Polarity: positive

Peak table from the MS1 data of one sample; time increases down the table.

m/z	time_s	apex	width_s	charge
403.233	820	8.7e1	16	1
141.983	820	5.8e1	6	-
329.165	820	5.4e1	5	-
747.565	820	4.2e1	8	-
440.358	821	5.7e1	8	-
572.453	821	3.4e1	8	-
482.401	823	4.8e1	8	-
791.596	823	3.7e1	4	-
153.954	824	3.8e1	29	-
702.537	824	7.9e1	12	-
438.391	824	5.9e1	18	-
158.965	825	4.2e1	9	-
396.339	825	3.8e1	3	-
154.974	826	3.8e1	5	-
440.364	826	5.9e1	5	-
394.346	826	4.1e1	13	-
422.382	826	3.4e1	3	-
151.952	827	3.9e1	49	-
512.408	827	3.8e1	14	-
644.493	827	3.4e1	12	-
186.981	827	6.0e1	14	-
410.365	827	5.6e1	4	-
659.518	827	4.6e1	8	-
878.644	827	3.6e1	9	-
182.962	828	7.9e1	7	-
572.433	828	4.6e1	6	-
243.887	828	4.3e1	5	-
484.388	829	7.0e1	16	-
410.359	829	6.6e1	6	-
834.616	829	6.5e1	19	-
462.408	829	3.6e1	11	-
149.026	829	3.4e1	11	-
468.385	830	4.5e1	11	-
878.657	830	3.8e1	13	-
102.128	830	3.5e1	26	-
335.281	830	4.2e1	12	-
144.983	830	3.5e1	9	-
835.635	830	3.3e1	4	-
141.985	831	6.4e1	4	-
703.554	831	4.7e1	5	-
